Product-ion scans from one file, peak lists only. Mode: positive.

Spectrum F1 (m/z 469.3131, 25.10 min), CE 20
53.010 3
63.893 2
104.923 3
123.900 3
203.935 3
257.933 3
389.430 3
407.034 3
420.353 3
469.314 100

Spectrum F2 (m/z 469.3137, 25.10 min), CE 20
139.168 5
141.846 4
253.268 5
259.322 4
300.253 5
302.312 4
332.820 6
394.733 5
400.310 5
469.314 100

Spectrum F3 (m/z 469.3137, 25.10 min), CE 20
59.981 2
72.895 3
117.159 2
120.890 3
147.905 4
218.987 4
257.936 4
338.049 5
416.994 3
469.313 100

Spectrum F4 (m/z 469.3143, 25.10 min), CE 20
73.987 2
99.044 3
116.958 1
154.934 1
158.992 2
192.938 2
469.315 100

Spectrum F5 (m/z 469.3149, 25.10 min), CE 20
93.067 2
117.134 2
230.218 2
249.781 3
258.117 3
280.884 2
280.899 2
335.211 3
401.155 3
469.315 100

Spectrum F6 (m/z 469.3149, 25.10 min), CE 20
101.133 1
126.983 1
149.107 2
158.015 2
178.228 4
239.146 2
311.769 2
332.821 3
333.818 2
469.314 100

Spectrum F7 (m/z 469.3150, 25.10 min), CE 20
92.858 3
102.044 2
121.962 3
145.953 3
190.800 3
204.099 3
280.306 3
352.119 3
400.210 3
469.314 100

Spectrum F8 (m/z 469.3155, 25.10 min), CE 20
50.946 1
52.009 2
173.889 2
307.304 3
342.723 2
444.004 3
469.315 100

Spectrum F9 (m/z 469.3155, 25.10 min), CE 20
100.126 4
200.844 4
215.996 4
310.105 4
317.871 4
332.822 4
348.755 4
397.912 4
428.525 4
469.315 100

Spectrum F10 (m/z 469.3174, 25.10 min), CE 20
69.963 3
139.898 3
153.038 2
204.026 3
228.208 2
275.057 4
282.886 3
287.834 3
386.654 3
469.315 100

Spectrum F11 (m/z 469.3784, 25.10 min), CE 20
154.845 1
195.088 1
207.905 1
287.175 9
295.818 1
327.046 1
381.681 1
423.253 1
454.276 1
469.379 100

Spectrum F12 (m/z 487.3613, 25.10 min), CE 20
65.933 2
83.965 5
169.098 4
191.798 5
255.879 4
273.111 5
300.071 4
452.432 4
487.360 100

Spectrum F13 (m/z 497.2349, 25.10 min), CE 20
67.968 3
89.060 4
124.115 3
173.865 3
235.986 3
283.175 5
324.935 3
441.209 6
447.422 3
497.237 100

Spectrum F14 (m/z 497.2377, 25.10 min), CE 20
94.858 2
151.994 4
303.822 2
392.792 4
397.052 4
397.097 3
441.211 5
497.237 100

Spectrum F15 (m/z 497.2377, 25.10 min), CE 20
89.060 2
96.957 1
283.176 2
343.094 1
345.167 1
388.167 1
396.124 1
441.210 3
451.292 2
497.237 100

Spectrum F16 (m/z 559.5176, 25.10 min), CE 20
107.977 7
187.947 6
218.259 6
293.966 7
305.317 7
382.032 6
393.113 7
449.166 6
534.307 8
559.518 100

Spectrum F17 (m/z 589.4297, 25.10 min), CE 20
99.041 2
174.974 2
243.148 3
281.282 4
294.259 4
340.270 3
353.061 3
371.757 4
543.157 4
589.430 100

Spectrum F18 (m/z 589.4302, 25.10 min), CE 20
78.091 5
83.943 5
195.767 5
215.880 5
236.960 5
317.138 5
374.275 5
421.497 5
542.997 5
589.430 100

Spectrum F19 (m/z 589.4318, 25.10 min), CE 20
60.964 3
61.992 3
127.142 5
178.230 7
233.222 5
237.958 5
493.318 5
589.431 100

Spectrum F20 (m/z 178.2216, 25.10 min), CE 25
79.098 54
88.022 83
119.135 49
127.980 51
132.102 65
135.926 47
136.087 69
137.923 100
155.933 98
178.225 75

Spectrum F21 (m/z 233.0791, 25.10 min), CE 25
84.960 16
100.991 7
119.002 11
163.028 24
175.131 6
189.044 16
194.911 11
207.054 14
224.923 5
233.080 100

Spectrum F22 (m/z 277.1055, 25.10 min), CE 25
135.926 6
145.018 7
153.937 7
163.028 14
189.044 14
207.055 10
233.070 20
235.169 4
253.862 10
277.107 100

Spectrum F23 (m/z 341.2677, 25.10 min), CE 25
75.026 4
80.948 5
91.058 4
112.144 4
152.947 4
163.166 4
294.836 4
297.922 4
312.848 6
341.267 100

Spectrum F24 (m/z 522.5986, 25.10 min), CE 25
72.933 4
90.977 5
94.895 3
105.122 3
114.076 3
146.023 3
174.835 4
179.847 3
360.710 3
522.599 100

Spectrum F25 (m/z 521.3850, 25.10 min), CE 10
173.079 13
281.125 3
406.249 14
406.750 5
414.762 100
415.264 35
461.407 3
466.916 3
513.023 3
521.384 65

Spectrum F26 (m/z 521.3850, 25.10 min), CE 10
173.079 24
178.228 6
406.249 19
406.750 6
414.728 3
414.762 100
414.795 4
415.263 32
504.309 4
521.383 27

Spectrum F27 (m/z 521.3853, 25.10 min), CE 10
159.188 3
173.079 16
178.228 5
338.102 3
406.248 9
414.762 100
414.794 3
415.263 25
461.345 3
521.383 45

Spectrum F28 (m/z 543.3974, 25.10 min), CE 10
178.227 7
258.747 4
428.261 11
428.757 4
436.774 100
437.276 28
440.960 4
474.545 3
482.246 4
543.397 73

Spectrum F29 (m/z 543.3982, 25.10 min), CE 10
150.923 4
334.190 4
391.777 4
428.262 13
428.763 7
436.774 100
437.276 36
470.799 4
502.809 4
543.397 78

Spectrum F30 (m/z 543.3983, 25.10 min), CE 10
117.075 7
173.079 8
177.928 6
229.201 7
428.262 11
436.775 100
437.276 43
455.380 6
534.885 7
543.398 86

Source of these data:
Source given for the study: Homo sapiens
Study: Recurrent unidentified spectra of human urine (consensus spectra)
